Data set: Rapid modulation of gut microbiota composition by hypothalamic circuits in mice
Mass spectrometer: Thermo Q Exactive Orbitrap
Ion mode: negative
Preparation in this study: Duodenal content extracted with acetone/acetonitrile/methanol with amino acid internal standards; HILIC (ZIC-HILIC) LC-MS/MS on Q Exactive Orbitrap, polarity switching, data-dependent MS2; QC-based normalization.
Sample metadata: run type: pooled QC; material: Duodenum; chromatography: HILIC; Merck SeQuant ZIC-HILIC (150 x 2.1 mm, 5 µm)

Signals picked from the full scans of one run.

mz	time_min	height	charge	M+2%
215.8812	26.86	1.6e5	-	-
104.9550	26.86	1.4e5	-	-
299.9187	26.86	4.1e4	-	-
177.9535	26.86	3.7e4	-	-
134.0372	26.86	2.6e4	-	-
91.0274	26.91	3.6e5	-	-
122.8956	26.91	2.7e5	-	-
90.9823	26.91	2.6e5	-	-
183.0051	26.91	8.5e4	-	-
362.9733	26.91	3.9e4	-	-
514.2843	26.91	3.3e4	-	-
147.9641	26.97	9.3e4	-	-
160.8801	26.97	3.1e4	-	-
112.9907	27.02	8.1e4	-	-
291.8990	27.02	7.5e4	-	-
172.0276	27.02	4.2e4	-	-
194.0829	27.02	3.6e4	-	-
164.9389	27.02	3.0e4	-	-
154.9486	27.02	3.0e4	-	-
132.8691	27.07	8.8e5	-	-
235.9538	27.07	8.5e5	-	-
182.9978	27.07	2.1e5	-	-
262.8829	27.07	1.3e5	-	-
286.9118	27.07	6.5e4	-	-
154.9294	27.07	6.0e4	-	-
349.8581	27.07	5.5e4	-	-
232.9251	27.07	5.4e4	-	-
178.9213	27.07	4.3e4	-	-
100.9344	27.07	4.1e4	-	-
167.8378	27.07	3.7e4	-	-
123.0628	27.07	3.5e4	-	-
90.9812	27.13	3.3e5	-	-
347.8610	27.13	8.0e4	-	-
215.8763	27.13	4.7e4	-	-
292.8961	27.13	4.5e4	-	-
163.9299	27.13	4.0e4	-	-
84.9912	27.18	2.4e5	-	-
172.9587	27.18	1.9e5	-	-
237.9503	27.18	7.7e4	-	-
162.8472	27.18	6.5e4	-	-
210.9696	27.18	6.3e4	-	-
127.8714	27.18	3.4e4	-	-
157.9773	27.23	2.3e5	-	-
280.8540	27.23	4.6e4	-	-
80.9753	27.28	8.2e5	-	-
91.0285	27.34	2.6e5	-	-
91.0156	27.34	9.1e4	-	-
319.8273	27.34	5.1e4	-	-
399.2751	27.34	4.0e4	-	-
245.9020	27.34	2.9e4	-	-
187.8712	27.39	1.2e5	-	-
220.8735	27.39	1.2e5	-	-
313.9308	27.39	7.8e4	-	-
238.8585	27.39	7.4e4	-	-
144.9786	27.39	7.0e4	-	-
91.9907	27.39	7.0e4	-	-
262.8535	27.39	5.5e4	-	-
316.9101	27.39	5.4e4	-	-
214.9541	27.39	3.7e4	-	-
120.9022	27.39	3.7e4	-	-
245.9033	27.39	3.2e4	-	-
68.9958	27.44	8.9e5	-	-
75.0090	27.44	3.5e5	-	-
182.9826	27.44	2.7e5	-	-
316.9212	27.44	1.9e5	-	-
112.9908	27.44	8.8e4	-	-
322.8389	27.44	7.2e4	-	-
61.9861	27.44	6.9e4	-	-
401.8987	27.44	5.5e4	-	-
134.8960	27.44	4.9e4	-	-
102.9497	27.44	4.1e4	-	-
138.9081	27.44	4.1e4	-	-
145.8632	27.50	6.0e4	-	-
194.9064	27.50	4.8e4	-	-
62.0013	27.50	2.6e4	-	-
142.9829	27.55	1.1e5	-	-
295.8198	27.55	6.2e4	-	-
161.8768	27.61	7.7e5	-	-
208.9351	27.61	5.7e5	-	-
166.8340	27.61	3.9e5	-	-
90.9986	27.61	2.1e5	-	-
305.8761	27.61	8.2e4	-	-
192.8563	27.61	6.2e4	-	-
293.8229	27.61	4.8e4	-	-
136.8955	27.61	3.6e4	-	-
68.9958	27.66	7.9e5	-	-
141.8691	27.66	6.0e5	-	-
182.9973	27.66	2.2e5	-	-
320.8420	27.66	5.5e4	-	-
214.8915	27.66	5.1e4	-	-
191.0105	27.66	4.6e4	-	-
208.8457	27.66	3.3e4	-	-
258.9430	27.66	3.1e4	-	-
91.0278	27.71	3.4e5	-	-
289.9019	27.71	1.7e5	-	-
317.8303	27.71	1.5e5	-	-
160.8362	27.71	8.5e4	-	-
235.8645	27.71	8.0e4	-	-
162.8472	27.71	6.9e4	-	-
374.8799	27.71	6.7e4	-	-
153.9011	27.71	5.0e4	-	-
365.8320	27.71	5.0e4	-	-
390.8537	27.71	4.6e4	-	-
417.8729	27.71	3.8e4	-	-
160.9165	27.71	3.3e4	-	-
143.8662	27.76	3.4e5	-	-
210.9321	27.76	2.2e5	-	-
182.9814	27.76	2.0e5	-	-
163.8739	27.76	1.4e5	-	-
151.0272	27.76	9.7e4	-	-
264.8800	27.76	9.5e4	-	-
132.0314	27.76	5.8e4	-	-
92.0351	27.76	5.0e4	-	-
220.9272	27.76	4.5e4	-	-
90.9805	27.82	2.9e5	-	-
186.8649	27.82	1.7e5	-	-
187.8529	27.82	1.0e5	-	-
278.8570	27.82	7.1e4	-	-
162.8952	27.82	5.2e4	-	-
188.8587	27.82	4.3e4	-	-
119.9500	27.82	4.2e4	-	-
260.8157	27.82	4.1e4	-	-
194.0827	27.82	3.4e4	-	-
164.0477	27.82	3.2e4	-	-
160.8980	27.87	5.1e4	-	-
246.9273	27.87	4.7e4	-	-
229.0865	27.87	3.3e4	-	-
157.8844	27.92	9.4e4	-	-
183.0005	27.98	9.5e4	-	-
139.8739	27.98	5.8e4	-	-
363.8348	27.98	5.1e4	-	-
210.8430	27.98	4.4e4	-	-
137.0006	27.98	3.9e4	-	-
255.8318	27.98	2.5e4	-	-
158.8478	28.03	7.1e5	-	-
315.8334	28.03	2.5e5	-	-
240.9110	28.03	1.6e5	-	-
232.9318	28.03	9.3e4	-	-
162.8331	28.03	8.6e4	-	-
267.8476	28.03	8.6e4	-	-
189.8496	28.03	6.5e4	-	-
233.9302	28.03	3.9e4	-	-
251.8382	28.03	3.9e4	-	-
147.9714	28.03	3.6e4	-	-
294.8969	28.03	3.1e4	-	-
168.8588	28.03	3.1e4	-	-
232.9251	28.03	2.6e4	-	-
160.8376	28.08	7.6e4	-	-
237.8614	28.08	7.2e4	-	-
185.8964	28.08	3.4e4	-	-
255.8302	28.08	3.0e4	-	-
202.9298	28.08	2.8e4	-	-
154.0270	28.08	2.4e4	-	-
90.9811	28.14	2.9e5	-	-
132.9557	28.14	1.3e5	-	-
261.8129	28.14	1.0e5	-	-
63.9925	28.14	9.1e4	-	-
229.9375	28.14	6.1e4	-	-
146.9730	28.14	5.8e4	-	-
336.8158	28.14	5.1e4	-	-
119.9503	28.14	4.5e4	-	-
217.9921	28.14	3.8e4	-	-
163.0162	28.14	3.6e4	-	-
130.0521	28.14	2.9e4	-	-
365.8326	28.14	2.8e4	-	-
164.8438	28.19	2.8e4	-	-
136.9110	28.24	1.3e5	-	-
162.8473	28.24	7.1e4	-	-
163.9300	28.24	4.7e4	-	-
90.9859	28.24	4.2e4	-	-
191.8635	28.24	3.8e4	-	-
243.0098	28.24	3.6e4	-	-
162.0320	28.24	3.3e4	-	-
177.9137	28.24	3.3e4	-	-
144.0677	28.24	3.0e4	-	-
132.9930	28.30	5.7e5	-	-
221.8428	28.30	1.2e5	-	-
182.9228	28.30	5.3e4	-	-
153.9011	28.30	3.9e4	-	-
259.8158	28.35	6.3e5	-	-
218.8768	28.35	3.0e5	-	-
219.8459	28.35	1.8e5	-	-
91.0267	28.35	1.6e5	-	-
253.8267	28.35	1.3e5	-	-
146.0470	28.35	7.7e4	-	-
136.0527	28.35	5.2e4	-	-
138.9081	28.35	5.0e4	-	-
154.8819	28.35	4.8e4	-	-
222.9032	28.35	2.7e4	-	-
170.8718	28.40	2.9e5	-	-
182.9980	28.40	2.8e5	-	-
71.0139	28.40	2.0e5	-	-
112.9908	28.40	8.7e4	-	-
160.8502	28.40	7.6e4	-	-
92.0106	28.40	7.5e4	-	-
106.0058	28.40	4.9e4	-	-
174.8659	28.40	4.6e4	-	-
127.8714	28.40	4.5e4	-	-
240.8556	28.40	4.1e4	-	-
417.8723	28.40	2.4e4	-	-
